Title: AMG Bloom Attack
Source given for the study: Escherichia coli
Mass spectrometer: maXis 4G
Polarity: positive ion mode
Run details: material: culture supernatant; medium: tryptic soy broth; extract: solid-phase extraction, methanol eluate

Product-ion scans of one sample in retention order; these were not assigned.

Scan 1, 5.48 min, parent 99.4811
87.998:10 92.903:8 95.982:9 96.980:100 97.000:13 97.970:9

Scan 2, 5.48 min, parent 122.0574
79.031:3 95.021:1 95.030:2 98.959:1 103.020:4 105.036:100 106.038:8 107.025:2 122.057:30

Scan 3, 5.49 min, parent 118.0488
76.910:10 94.907:7 96.975:4 111.999:6 112.919:4 118.050:100

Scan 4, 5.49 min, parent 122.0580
87.996:3 95.033:1 103.021:3 105.036:100 106.043:5 122.057:21

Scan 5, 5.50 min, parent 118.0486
76.908:4 78.961:5 84.978:6 94.915:15 100.966:5 118.049:100

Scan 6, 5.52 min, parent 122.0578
79.027:4 80.034:2 81.007:2 95.018:2 97.000:2 98.912:1 103.020:3 105.037:100 106.039:5 107.977:2 112.981:2 114.945:1 116.924:2 122.058:19

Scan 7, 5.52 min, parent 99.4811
74.953:9 86.975:25 87.982:38 92.920:12 96.980:100 97.974:24

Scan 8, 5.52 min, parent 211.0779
86.069:37 98.031:13 110.029:5 114.004:3 114.057:10 119.027:6 122.055:3 136.051:5 138.078:5 140.038:3 154.026:3 159.977:3 169.044:4 174.969:3 177.062:3 183.093:3 184.094:5 185.108:3 211.078:100

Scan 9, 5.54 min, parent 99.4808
87.967:7 87.991:15 88.109:5 96.979:100 97.004:21

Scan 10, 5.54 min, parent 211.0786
84.055:5 86.069:21 87.071:5 98.029:3 114.052:4 115.059:4 122.012:6 123.962:5 126.005:6 134.953:4 138.030:5 138.080:8 150.955:5 151.015:4 153.112:3 154.026:3 155.028:4 167.078:6 181.019:4 183.078:3 195.018:5 211.078:100

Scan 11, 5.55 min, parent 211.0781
86.035:3 86.068:13 98.031:3 99.032:2 117.055:2 125.028:2 138.084:7 139.082:2 140.093:2 152.028:3 153.018:2 154.024:6 155.033:2 168.013:3 169.057:2 183.053:3 183.088:8 184.029:1 184.099:3 195.114:2 208.187:2 211.078:100

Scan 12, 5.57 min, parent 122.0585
79.029:3 93.930:1 103.025:2 103.041:2 104.029:1 104.919:1 105.007:1 105.038:100 106.023:1 106.040:5 122.059:24

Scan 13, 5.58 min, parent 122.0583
93.030:2 95.062:3 103.025:1 104.024:1 105.037:100 106.041:5 122.058:16

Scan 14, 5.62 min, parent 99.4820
86.979:10 87.978:7 88.001:14 88.080:8 95.979:8 96.979:100 97.952:5 97.972:18

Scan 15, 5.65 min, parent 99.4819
82.041:7 87.976:10 87.998:9 96.979:100 96.999:14 97.979:7

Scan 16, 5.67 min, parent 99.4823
84.920:13 87.978:100 95.983:26 96.977:62 97.003:16 97.977:28

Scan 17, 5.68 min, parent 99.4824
78.992:17 87.984:12 88.002:13 96.981:100 96.999:47 97.978:60

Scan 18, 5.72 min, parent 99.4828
87.997:12 88.976:11 96.981:100 97.004:10 97.977:13

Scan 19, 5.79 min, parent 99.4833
83.974:13 87.980:49 88.977:19 92.921:10 96.982:100 97.066:13

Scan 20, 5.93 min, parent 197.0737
98.033:18 116.931:8 117.903:9 119.918:9 124.078:31 126.034:5 137.034:8 140.902:7 142.104:7 154.008:5 154.031:10 154.897:5 154.923:8 169.086:16 197.073:100

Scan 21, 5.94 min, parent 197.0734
98.034:9 113.908:4 115.966:6 124.077:7 137.043:6 143.931:4 154.020:10 156.076:6 167.092:7 169.090:12 172.897:5 174.090:6 174.896:4 180.044:5 182.026:7 190.911:7 197.073:100

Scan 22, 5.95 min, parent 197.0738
98.035:11 109.043:6 124.079:12 141.950:6 143.942:8 153.051:7 154.029:7 169.030:10 169.083:11 171.928:5 172.905:4 172.929:8 179.088:6 180.030:9 192.064:5 197.074:100

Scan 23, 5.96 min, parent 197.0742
80.926:7 98.035:19 100.048:8 102.918:4 115.969:6 124.079:8 125.933:3 127.057:9 128.951:6 141.097:5 154.036:21 154.897:8 166.058:9 169.088:24 197.075:100

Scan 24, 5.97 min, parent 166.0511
84.012:13 84.026:10 84.938:6 98.951:8 102.905:9 107.018:8 113.026:11 120.047:8 124.018:11 124.054:54 125.035:12 125.054:19 126.948:9 139.082:14 139.993:11 147.052:6 151.023:10 161.957:7 166.053:100

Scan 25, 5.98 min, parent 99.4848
78.996:9 87.976:7 96.983:100 97.004:7 97.979:9

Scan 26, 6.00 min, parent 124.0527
82.041:2 83.038:3 104.028:1 105.043:2 106.044:10 107.031:1 108.999:2 109.048:1 110.979:1 115.940:2 116.938:1 124.053:100

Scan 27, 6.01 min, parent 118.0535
76.911:17 87.999:7 94.917:9 105.983:3 118.054:100

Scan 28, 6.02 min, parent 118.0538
76.916:11 81.047:6 90.030:4 94.922:10 95.917:7 96.971:6 104.911:4 105.986:6 118.054:100

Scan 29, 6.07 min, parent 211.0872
86.074:15 98.034:7 110.026:3 125.036:3 126.036:3 133.941:3 138.093:6 150.930:2 155.108:7 168.043:2 169.020:3 175.054:2 181.928:2 183.104:8 186.079:2 211.087:100

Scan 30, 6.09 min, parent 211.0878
86.075:17 98.035:3 112.043:3 114.036:3 114.053:7 120.036:4 124.040:4 125.074:3 137.069:6 138.088:3 139.039:3 140.013:3 150.022:3 151.008:2 154.028:8 155.110:6 165.092:3 166.075:3 183.099:12 188.033:4 192.962:3 211.089:100

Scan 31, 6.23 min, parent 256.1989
74.919:5 80.928:7 84.938:7 88.054:7 108.952:3 123.083:7 126.060:6 130.053:3 138.067:5 139.007:5 152.027:7 184.892:7 189.954:6 197.079:6 210.869:5 217.825:3 219.160:5 228.837:12 251.838:10 251.857:7 256.200:100

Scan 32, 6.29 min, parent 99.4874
78.980:6 87.981:14 92.931:6 96.986:100 97.986:8

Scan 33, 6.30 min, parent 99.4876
87.981:37 96.985:100 97.981:22

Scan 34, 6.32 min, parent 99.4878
78.979:15 87.982:75 88.002:27 88.978:7 96.986:100 97.986:9

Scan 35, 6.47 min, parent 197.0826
98.043:12 99.042:11 122.017:12 124.085:13 125.073:9 137.016:15 139.950:6 149.925:8 153.032:6 154.039:8 191.944:6 197.083:100

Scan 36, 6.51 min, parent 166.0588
82.004:5 84.023:5 84.934:9 107.044:10 121.048:10 124.032:5 124.057:100 125.054:8 133.024:5 147.005:6 148.055:5 166.058:46

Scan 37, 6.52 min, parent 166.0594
124.059:100 125.058:12 143.962:9 148.052:5 149.027:10 166.058:60

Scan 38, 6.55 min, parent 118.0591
75.904:6 75.931:5 76.914:12 77.914:3 94.919:9 96.984:3 105.992:7 112.916:4 112.927:5 118.058:100

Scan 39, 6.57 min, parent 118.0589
76.914:14 77.916:4 104.920:9 118.059:100

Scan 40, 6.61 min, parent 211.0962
86.049:2 86.065:3 86.078:7 87.080:3 98.037:5 126.037:3 138.102:7 142.066:4 153.019:5 155.123:3 168.041:5 168.095:3 169.037:3 175.061:5 178.039:2 179.060:3 183.111:11 194.071:4 211.096:100

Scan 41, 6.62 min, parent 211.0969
86.078:19 87.075:4 98.039:13 127.053:3 138.088:4 153.033:3 156.858:4 165.104:3 167.043:3 168.035:4 168.111:3 170.155:3 172.047:3 183.104:17 211.095:100

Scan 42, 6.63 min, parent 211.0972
86.077:25 92.952:4 98.027:5 114.066:9 138.096:3 140.066:3 148.049:4 151.056:4 154.022:4 154.038:5 155.040:3 167.072:3 168.038:9 187.911:3 211.095:100

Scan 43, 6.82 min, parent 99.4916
74.923:25 87.984:27 88.045:14 88.984:5 96.990:100

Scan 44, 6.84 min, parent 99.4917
78.982:12 79.000:7 87.986:35 96.989:100

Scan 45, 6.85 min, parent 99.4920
87.987:34 88.005:9 96.988:100 97.019:4

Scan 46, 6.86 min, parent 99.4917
87.988:17 96.989:100 97.989:36

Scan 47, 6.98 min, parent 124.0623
83.042:4 84.037:1 84.926:1 95.023:1 106.053:4 112.932:1 115.938:1 124.062:100

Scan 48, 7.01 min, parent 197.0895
96.032:6 98.042:21 99.074:6 119.928:11 120.932:6 141.088:3 143.953:11 154.043:9 154.064:9 156.132:9 167.076:10 169.104:6 178.061:10 195.078:8 197.091:100

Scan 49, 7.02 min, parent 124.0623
83.047:6 104.038:2 106.051:9 106.067:2 115.941:2 116.951:2 124.063:100

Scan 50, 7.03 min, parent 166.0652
84.944:9 109.034:7 112.035:8 120.058:10 124.062:54 125.055:20 137.068:8 147.061:7 148.050:16 148.937:5 149.044:8 166.063:100

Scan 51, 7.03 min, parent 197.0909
84.917:10 109.041:5 124.085:27 126.928:12 153.075:10 154.042:24 155.147:5 169.106:27 170.105:14 190.915:5 197.090:100

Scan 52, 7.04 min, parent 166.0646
83.040:5 84.025:5 107.034:11 109.054:4 120.058:4 121.062:5 121.939:2 122.038:5 124.063:100 125.050:17 125.943:4 126.018:5 137.089:4 139.089:6 147.063:4 166.067:77

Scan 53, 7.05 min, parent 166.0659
80.033:10 80.932:5 83.046:6 84.026:13 84.944:6 107.037:11 121.053:5 122.062:6 123.064:6 124.061:73 125.045:10 125.064:24 148.043:6 166.067:100

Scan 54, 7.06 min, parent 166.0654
82.930:3 84.028:6 97.041:2 123.064:3 124.064:90 125.052:10 125.067:9 126.062:4 136.943:3 137.019:5 148.056:5 149.052:4 152.919:3 166.065:100

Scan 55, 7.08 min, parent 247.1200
83.044:10 96.047:8 107.948:17 124.065:100 133.953:7 160.040:5 165.055:14 174.044:14 188.047:9 203.121:10 205.922:10 206.068:11 212.103:10 231.140:8

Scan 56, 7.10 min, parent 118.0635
76.917:6 93.918:3 93.996:6 94.893:2 94.926:12 96.973:2 102.926:3 104.908:3 105.051:5 105.994:9 112.928:5 118.063:100

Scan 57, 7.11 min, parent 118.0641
76.921:17 78.913:8 94.926:13 104.919:7 111.965:6 118.063:100

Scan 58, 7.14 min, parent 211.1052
86.081:47 98.060:14 124.062:15 138.056:11 139.098:9 154.043:16 154.935:11 165.114:13 183.118:18 209.087:14 211.104:100

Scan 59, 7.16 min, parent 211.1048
86.078:26 98.042:6 154.049:7 155.996:6 167.119:5 168.053:4 168.137:6 170.059:4 211.104:100

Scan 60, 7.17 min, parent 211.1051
86.083:9 98.033:8 107.065:4 110.040:6 127.060:4 138.102:6 140.999:7 141.085:5 155.047:3 155.125:5 165.106:5 168.039:4 168.060:3 170.158:8 183.111:4 194.077:4 195.087:5 211.104:100

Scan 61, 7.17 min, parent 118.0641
76.919:21 94.925:18 118.064:100

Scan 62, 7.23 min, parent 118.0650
75.909:6 76.919:9 87.988:4 94.924:8 110.939:3 112.935:4 114.959:3 118.065:100

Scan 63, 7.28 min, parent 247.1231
107.947:8 119.051:10 124.064:100 125.069:17 135.946:9 137.903:8 152.937:6 152.966:8 159.045:9 163.945:8 165.077:10 182.942:8 184.931:6 187.066:6 189.084:8 194.952:8 199.933:7 206.130:8 217.095:8 247.124:7
